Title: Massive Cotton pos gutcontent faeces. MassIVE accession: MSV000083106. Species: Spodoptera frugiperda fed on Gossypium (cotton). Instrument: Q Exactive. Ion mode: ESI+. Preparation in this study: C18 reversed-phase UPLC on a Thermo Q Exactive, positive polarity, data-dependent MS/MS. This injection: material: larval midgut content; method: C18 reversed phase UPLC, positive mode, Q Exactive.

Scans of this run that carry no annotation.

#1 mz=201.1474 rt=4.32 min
72.938   6
90.948   5
97.969   12
113.964   48
115.980   19
128.951   10
131.974   25
141.959   100
149.985   4
155.975   5
159.969   72
162.969   4
177.957   3
177.980   11

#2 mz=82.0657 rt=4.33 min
53.003   47
53.998   8
62.024   34
67.990   5
71.030   100
82.066   6

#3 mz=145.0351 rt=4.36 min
50.013   2
51.914   3
58.948   2
62.930   4
75.026   5
84.960   7
86.097   3
93.037   4
103.956   4
104.009   8
121.966   26
122.019   100
127.123   7

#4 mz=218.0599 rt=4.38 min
78.997   9
97.008   8
106.992   21
120.081   12
125.003   34
128.951   27
134.987   16
152.997   32
158.003   7
176.972   100
194.941   10
194.973   7
194.982   22
199.996   20

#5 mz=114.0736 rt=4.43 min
69.071   3
71.030   3
72.081   4
72.938   71
73.009   2
73.047   77
75.027   2
79.055   3
90.948   17
91.001   7
91.058   100
93.037   2
96.081   3
100.006   4

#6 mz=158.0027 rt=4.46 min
56.966   3
63.003   2
78.998   14
95.974   3
97.008   21
106.992   79
111.969   13
117.022   3
125.003   100
129.979   2
158.003   4

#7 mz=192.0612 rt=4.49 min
80.993   6
82.014   8
99.004   44
100.025   7
110.009   31
122.019   6
123.964   10
126.998   17
128.019   100
132.004   13
146.030   13
150.014   42
151.024   10
169.035   32

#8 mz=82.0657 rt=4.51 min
53.003   33
53.998   6
62.024   33
67.990   8
71.030   100
78.009   4
82.066   4

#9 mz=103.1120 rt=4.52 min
52.983   5
56.002   5
56.965   44
58.074   6
58.962   8
60.045   76
61.040   19
71.030   82
80.035   100
82.014   55
84.960   5
85.085   10
100.025   93
101.026   14

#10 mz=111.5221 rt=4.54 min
56.965   8
60.045   4
70.013   2
79.000   14
79.018   8
79.997   11
88.005   100
89.002   66
97.010   12
98.008   10

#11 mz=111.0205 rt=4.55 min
56.965   6
60.045   4
79.000   15
79.018   7
87.005   2
88.005   100
97.010   14

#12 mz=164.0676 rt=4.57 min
82.014   23
100.025   42
104.009   8
118.035   12
122.019   100
123.041   3
140.991   2
141.051   6
146.030   2

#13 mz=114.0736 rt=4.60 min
71.030   4
72.938   43
73.047   75
79.055   2
90.948   15
91.001   6
91.058   100

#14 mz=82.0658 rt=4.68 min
51.908   2
53.003   19
53.998   3
62.025   42
65.885   2
71.030   100
80.035   4

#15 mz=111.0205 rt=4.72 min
56.965   5
60.045   3
77.999   2
79.000   18
79.018   5
87.005   4
88.005   100
97.010   13

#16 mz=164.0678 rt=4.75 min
82.014   48
100.025   100
118.035   31
119.975   5
122.020   42
123.041   8
130.153   3
141.051   11

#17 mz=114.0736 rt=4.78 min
61.011   2
71.030   5
72.938   26
73.047   80
75.027   3
90.948   6
91.001   6
91.058   100
114.074   4

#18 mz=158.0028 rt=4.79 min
63.003   3
78.998   12
97.008   19
106.992   75
111.969   3
115.964   3
125.003   100
130.008   3
158.003   5

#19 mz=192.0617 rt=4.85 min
68.983   4
82.014   6
86.993   4
96.996   4
99.004   4
100.025   9
110.009   25
123.965   11
128.019   100
146.030   11
151.024   8
151.035   7
168.940   4
169.035   26

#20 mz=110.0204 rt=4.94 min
72.938   3
77.999   90
87.005   100

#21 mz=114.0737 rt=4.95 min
71.030   6
72.938   19
73.047   100
90.948   5
91.001   5
91.058   98
114.074   3

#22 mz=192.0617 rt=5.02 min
82.014   4
100.025   7
105.003   2
110.009   25
123.964   6
128.019   100
146.030   9
150.022   4
151.024   6
151.035   4
166.988   3
168.940   6
169.035   18
169.052   4

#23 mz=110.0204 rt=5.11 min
68.994   2
72.938   3
77.999   100
87.005   100

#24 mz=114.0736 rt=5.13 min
62.025   2
71.030   5
72.938   15
73.047   98
90.948   4
91.001   3
91.058   100
114.074   5

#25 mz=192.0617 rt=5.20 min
68.983   4
82.014   5
86.993   4
100.025   6
110.009   23
123.964   6
128.020   100
146.029   9
148.977   5
151.024   7
151.035   4
168.940   3
169.035   20
169.052   3

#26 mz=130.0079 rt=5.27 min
57.070   4
60.987   4
78.998   39
85.007   4
87.016   8
97.008   100
102.014   7
109.010   3
120.024   39
130.008   5

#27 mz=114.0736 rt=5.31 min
62.024   3
71.030   5
72.938   12
73.047   100
90.948   3
91.001   3
91.058   81
114.074   3

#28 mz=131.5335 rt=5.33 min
73.048   5
79.000   14
79.018   4
88.005   100
89.940   4
97.010   11
99.004   15
102.041   3
115.965   12
122.019   42

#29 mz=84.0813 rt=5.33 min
56.050   83
84.081   100

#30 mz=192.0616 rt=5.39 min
68.983   5
72.045   3
82.014   7
86.993   3
100.025   7
110.009   30
123.965   6
128.019   100
146.030   11
148.977   3
151.024   7
151.036   5
168.940   5
169.035   23

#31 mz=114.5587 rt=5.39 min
61.011   2
62.024   4
67.030   3
69.071   7
71.030   16
73.047   93
74.047   11
74.051   9
75.027   2
91.058   100
92.057   12
92.061   8

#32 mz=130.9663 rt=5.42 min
53.067   5
56.965   7
71.930   10
72.938   8
79.000   16
85.007   8
88.005   100
89.940   30
93.037   6
97.010   11
107.951   14
115.964   11
125.961   10
130.967   12

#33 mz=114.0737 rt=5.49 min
71.030   4
72.938   9
73.047   100
75.027   2
91.001   2
91.058   80
114.074   3

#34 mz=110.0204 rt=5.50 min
77.999   99
87.005   100
96.010   2

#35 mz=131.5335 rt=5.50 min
73.048   4
79.000   11
79.018   6
88.005   100
89.940   3
91.058   4
93.037   5
97.010   14
99.004   11
104.009   4
107.951   3
115.964   9
116.972   4
122.019   43

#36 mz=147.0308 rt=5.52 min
64.928   2
91.055   24
106.005   2
119.049   100
123.965   16
124.015   23

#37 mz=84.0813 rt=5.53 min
56.050   94
84.081   100

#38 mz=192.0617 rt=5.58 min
68.983   5
82.014   7
86.993   2
100.025   8
110.009   31
113.964   3
123.964   7
128.019   100
146.030   12
151.024   10
151.035   6
168.940   5
169.035   19
169.053   3

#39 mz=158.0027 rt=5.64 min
63.003   2
70.066   2
78.998   10
97.008   16
106.992   72
112.076   3
115.964   3
116.976   2
125.003   100
130.008   3
158.003   5

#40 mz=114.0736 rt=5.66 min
62.024   2
71.030   3
72.938   8
73.047   100
91.001   2
91.058   66
114.074   4

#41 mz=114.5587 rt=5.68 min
62.024   8
69.070   3
71.030   11
72.081   4
73.047   100
74.047   12
74.051   5
75.027   2
84.999   2
91.058   87
92.057   10
92.061   6

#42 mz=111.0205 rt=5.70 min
56.965   5
60.045   2
77.999   2
79.000   20
79.018   3
87.005   3
88.005   100
97.010   12

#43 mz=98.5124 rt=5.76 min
56.050   36
56.965   54
57.045   71
70.066   34
72.045   64
77.999   98
81.070   34
87.005   100

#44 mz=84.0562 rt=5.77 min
56.050   14
84.056   100

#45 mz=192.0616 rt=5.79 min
82.014   9
86.993   3
100.025   8
104.053   6
110.009   35
123.964   7
128.019   100
144.066   4
146.030   12
146.063   5
150.058   3
151.024   7
151.035   7
169.035   25

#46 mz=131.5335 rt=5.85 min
78.999   15
79.018   6
80.994   3
88.005   100
89.941   4
91.058   4
94.984   3
97.010   15
99.004   13
104.009   3
115.964   11
121.156   3
122.019   27
125.962   3

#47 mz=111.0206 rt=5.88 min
56.965   3
60.045   2
77.999   2
79.000   18
79.019   4
88.005   100
97.010   10

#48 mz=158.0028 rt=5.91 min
63.003   3
78.998   14
97.008   19
106.992   76
115.964   3
116.968   2
125.003   100
130.008   2
148.018   3
158.003   5

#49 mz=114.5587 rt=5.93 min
62.024   4
67.030   3
70.066   9
71.030   12
73.047   100
74.047   10
74.051   8
91.058   79
92.040   2
92.057   8
92.061   6

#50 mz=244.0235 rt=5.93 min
55.935   7
82.015   9
100.025   14
128.951   15
130.967   8
133.975   9
148.977   13
161.971   9
174.977   11
179.981   100
194.778   7
197.992   61
202.997   22
220.906   10

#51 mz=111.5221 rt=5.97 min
56.965   4
79.000   15
79.019   5
79.997   10
88.005   100
89.003   56
97.010   14
98.008   9

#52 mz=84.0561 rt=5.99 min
56.050   17
84.056   100

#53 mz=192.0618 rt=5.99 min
68.983   3
82.014   8
86.993   3
96.996   4
100.025   6
110.009   34
123.965   6
128.019   100
146.030   11
151.024   8
151.035   5
166.988   3
168.940   6
169.035   15

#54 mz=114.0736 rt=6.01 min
72.938   4
73.047   100
91.001   2
91.058   47

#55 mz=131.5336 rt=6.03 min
69.994   3
73.047   4
75.027   4
79.000   13
79.019   6
80.993   3
88.005   100
93.037   3
97.010   18
99.004   12
104.009   3
115.964   14
116.972   4
122.020   30

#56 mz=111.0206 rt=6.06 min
56.966   4
60.045   2
77.999   2
79.000   23
79.019   5
88.005   100
97.010   14

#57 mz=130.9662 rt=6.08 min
71.930   10
75.027   6
79.000   6
79.018   10
85.007   5
88.005   100
89.940   24
93.037   6
96.021   5
97.010   13
107.951   16
115.964   10
125.961   9
130.966   11

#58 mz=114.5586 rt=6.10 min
62.024   6
71.030   13
73.047   100
74.047   9
74.051   6
75.027   3
91.001   2
91.058   80
92.057   11
92.061   7

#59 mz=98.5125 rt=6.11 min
56.050   74
56.966   49
57.045   81
70.066   54
72.045   100
74.901   26
77.999   84
81.070   44
87.005   80
88.007   27

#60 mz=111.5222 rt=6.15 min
56.966   2
60.045   3
79.000   21
79.019   4
79.997   13
88.005   100
89.003   68
97.010   13
98.008   9

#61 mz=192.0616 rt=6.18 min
68.983   4
82.014   8
86.993   4
100.025   10
110.009   32
123.965   9
128.019   100
146.030   12
148.977   4
151.024   7
151.035   9
168.940   4
169.035   20
169.053   4

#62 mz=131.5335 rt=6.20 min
73.047   4
79.000   16
79.018   10
88.005   100
97.010   20
99.004   13
100.014   3
111.021   6
115.964   11
116.972   5
122.019   27

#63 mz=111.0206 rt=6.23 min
56.965   4
60.045   3
77.999   2
79.000   16
79.018   5
88.005   100
97.010   11

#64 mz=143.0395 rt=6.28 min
82.869   7
97.008   7
102.014   23
120.024   100

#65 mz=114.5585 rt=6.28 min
62.024   5
71.030   11
73.047   100
74.047   10
74.051   8
91.058   74
92.057   10
92.061   5
111.856   2

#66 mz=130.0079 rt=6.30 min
56.965   3
60.987   3
71.087   2
78.998   41
85.007   10
87.016   6
97.008   100
102.013   4
120.024   39
126.972   3
130.008   12

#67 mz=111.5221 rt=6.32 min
56.965   5
60.045   3
79.000   22
79.018   6
79.997   12
88.005   100
89.003   62
97.010   11
98.008   7

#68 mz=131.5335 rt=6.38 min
75.027   2
79.000   16
79.018   3
80.993   2
88.005   100
91.058   5
97.010   10
99.004   7
100.014   3
104.009   3
115.964   11
116.972   4
122.019   22
125.961   2

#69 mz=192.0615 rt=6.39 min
68.983   4
82.014   8
86.993   5
100.025   8
110.009   33
113.964   4
123.965   7
128.019   100
146.030   12
150.930   4
151.024   6
151.035   7
168.940   5
169.035   21

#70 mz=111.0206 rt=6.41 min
56.965   3
77.999   2
79.000   18
79.018   3
88.005   100
97.010   11

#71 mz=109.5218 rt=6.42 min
77.999   89
86.007   3
87.005   100

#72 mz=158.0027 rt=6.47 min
63.003   3
74.938   2
78.998   11
97.008   24
106.992   83
115.964   4
116.968   3
125.003   100
130.008   3
148.019   3
158.003   5

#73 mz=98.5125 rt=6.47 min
53.021   29
56.050   78
56.966   70
57.045   100
70.066   44
72.045   74
77.999   57
87.004   36

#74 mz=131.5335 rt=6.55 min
69.994   3
73.048   3
79.000   13
79.019   5
80.993   3
88.005   100
91.058   6
97.010   14
99.004   8
100.014   3
111.021   4
115.964   14
116.972   4
122.019   22

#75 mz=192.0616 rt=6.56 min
82.014   4
86.993   5
96.996   4
100.025   9
110.009   30
123.964   7
128.019   100
146.030   12
151.024   4
151.035   7
166.987   3
168.940   5
169.035   20
169.052   4

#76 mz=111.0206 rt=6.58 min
56.965   2
60.045   2
79.000   19
79.018   4
87.005   2
88.005   100
97.010   9

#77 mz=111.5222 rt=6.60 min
56.966   4
60.045   3
79.000   23
79.997   14
88.005   100
89.003   61
97.010   12
98.008   5

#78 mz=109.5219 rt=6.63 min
68.994   2
72.938   2
77.002   3
77.999   88
86.007   3
87.005   100

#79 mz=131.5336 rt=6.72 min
73.047   4
79.000   19
79.019   4
86.097   3
88.005   100
91.058   3
97.010   20
97.051   2
99.004   7
107.951   2
111.021   2
115.964   13
122.019   21

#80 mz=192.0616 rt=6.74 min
68.983   3
82.014   8
86.993   4
96.996   3
100.025   6
110.009   31
123.964   8
128.019   100
146.030   12
151.024   8
151.035   7
168.940   4
169.035   17
169.052   3

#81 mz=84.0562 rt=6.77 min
56.050   26
73.064   3
84.056   100

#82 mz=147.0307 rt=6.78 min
64.928   6
91.055   18
105.954   8
119.049   70
123.965   53
124.015   100
142.025   11

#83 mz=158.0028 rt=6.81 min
63.003   2
74.938   2
78.998   15
97.008   18
106.992   80
115.964   6
116.968   3
125.003   100
130.008   5
148.018   5
158.003   5

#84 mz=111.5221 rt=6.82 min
56.966   3
57.936   3
79.000   22
79.019   3
79.997   16
88.005   100
89.003   62
97.010   11
98.008   7

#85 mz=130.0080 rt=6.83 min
57.071   4
60.987   3
76.002   4
78.998   39
85.007   11
87.016   6
88.076   3
96.021   4
97.008   100
102.013   9
106.992   3
120.024   33
126.972   5
130.008   8

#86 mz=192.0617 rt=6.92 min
82.014   7
86.993   4
96.996   4
100.025   7
110.009   32
123.965   8
128.020   100
146.030   11
151.024   5
151.035   7
166.988   3
168.940   5
169.035   17
169.053   3

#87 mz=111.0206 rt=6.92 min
56.966   3
77.999   3
79.000   24
79.018   3
87.005   3
88.005   100
97.010   9

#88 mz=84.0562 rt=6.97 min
56.050   21
78.956   3
84.056   100

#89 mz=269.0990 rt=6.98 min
55.974   4
57.071   4
69.071   4
81.070   4
83.086   6
95.086   7
115.037   14
122.087   4
131.085   4
135.117   6
192.120   5
228.232   12
245.954   4
269.099   100

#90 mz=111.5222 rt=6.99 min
56.966   3
79.000   24
79.018   4
79.997   12
88.005   100
89.003   62
97.010   7
98.008   5
98.962   2

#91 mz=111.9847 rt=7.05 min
79.997   12
88.005   8
89.003   100
98.008   15
